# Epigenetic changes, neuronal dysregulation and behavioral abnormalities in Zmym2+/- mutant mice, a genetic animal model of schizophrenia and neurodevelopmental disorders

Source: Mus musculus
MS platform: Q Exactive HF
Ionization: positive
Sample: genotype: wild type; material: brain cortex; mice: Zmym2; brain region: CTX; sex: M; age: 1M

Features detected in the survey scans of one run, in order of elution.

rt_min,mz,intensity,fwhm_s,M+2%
15.40,124.087,4.6e5,3,-
15.40,146.165,1.6e6,4,-
15.40,141.959,1.1e6,4,-
15.41,84.960,2.8e5,15,-
15.44,74.097,1.2e6,3,-
15.45,146.165,1.6e6,2,-
15.45,141.959,1.1e6,3,-
15.45,196.170,9.8e5,3,-
15.45,125.987,9.6e5,3,-
15.45,167.013,4.7e5,2,-
15.45,124.087,4.9e5,2,-
15.47,198.186,1.7e6,3,-
15.48,124.087,4.7e5,1,-
15.49,100.076,1.9e6,1,-
15.49,231.116,7.3e5,8,-
15.49,123.056,2.9e5,8,-
15.50,100.076,2.0e6,2,-
15.50,74.096,1.0e6,1,-
15.51,146.165,1.5e6,1,-
15.51,100.076,2.1e6,2,-
15.51,74.097,1.1e6,2,-
15.51,118.087,8.1e5,5,-
15.51,124.087,4.7e5,3,-
15.51,123.056,2.9e5,2,-
15.54,74.097,1.2e6,1,-
15.54,141.001,2.9e5,6,-
15.54,100.076,2.1e6,3,-
15.55,114.067,9.2e5,4,-
15.55,167.013,5.1e5,6,-
15.57,100.076,2.1e6,1,-
15.57,74.097,1.2e6,3,-
15.57,125.987,1.0e6,6,-
15.57,196.170,1.0e6,13,-
15.57,118.087,8.1e5,5,-
15.57,247.167,6.0e5,85,-
15.57,124.087,5.0e5,2,-
15.58,146.165,1.6e6,4,-
15.58,141.959,1.2e6,7,-
15.58,114.067,1.0e6,2,-
15.59,158.027,6.8e5,16,-
15.59,167.013,5.0e5,2,-
15.59,124.087,4.7e5,3,-
15.59,141.001,3.0e5,6,-
15.59,100.076,2.1e6,1,-
15.60,123.056,2.7e5,5,-
15.61,100.076,1.9e6,2,-
15.62,74.097,1.1e6,3,-
15.63,124.087,4.5e5,2,-
15.63,74.097,1.1e6,1,-
15.65,141.001,2.9e5,1,-
15.66,114.067,8.3e5,4,-
15.68,74.097,1.2e6,2,-
15.68,167.013,5.1e5,5,-
15.68,146.165,1.6e6,4,-
15.68,141.959,1.2e6,15,-
15.68,125.987,9.6e5,6,-
15.68,114.067,8.4e5,1,-
15.70,118.087,8.0e5,6,-
15.70,167.013,4.9e5,2,-
15.70,124.087,4.8e5,3,-
15.71,100.076,2.1e6,7,-
15.71,141.001,3.0e5,3,-
15.71,74.097,1.2e6,1,-
15.72,146.165,1.3e6,2,-
15.73,74.097,1.2e6,4,-
15.73,118.087,7.3e5,2,-
15.74,100.076,2.0e6,1,-
15.74,124.087,4.6e5,2,-
15.74,141.001,2.7e5,2,-
15.74,123.056,2.9e5,11,-
15.75,216.086,6.5e5,24,-
15.77,100.076,2.1e6,4,-
15.77,146.165,1.4e6,2,-
15.77,74.097,1.2e6,4,-
15.77,125.987,9.7e5,5,-
15.77,118.087,8.0e5,6,-
15.77,114.067,9.6e5,9,-
15.77,167.013,5.2e5,9,-
15.77,124.087,4.5e5,2,-
15.78,141.001,3.0e5,4,-
15.78,158.027,6.5e5,9,-
15.80,146.165,1.3e6,2,-
15.81,100.076,2.0e6,1,-
15.82,146.165,1.4e6,3,-
15.82,124.087,4.6e5,2,-
15.82,84.960,2.8e5,19,-
15.83,74.097,1.2e6,6,-
15.85,118.087,8.1e5,5,-
15.87,123.056,2.8e5,6,-
15.88,125.987,9.7e5,3,-
15.88,100.076,2.2e6,4,-
15.88,141.959,1.2e6,7,-
15.88,141.001,3.0e5,3,-
15.89,146.165,1.4e6,3,-
15.89,158.027,6.3e5,9,-
15.89,124.087,4.9e5,4,-
15.89,118.065,2.9e5,3,-
15.91,125.987,9.8e5,5,-
15.92,124.087,4.6e5,2,-
15.92,100.076,2.1e6,2,-
15.93,118.065,3.0e5,5,-
15.94,141.001,3.0e5,4,-
15.94,100.076,2.1e6,4,-
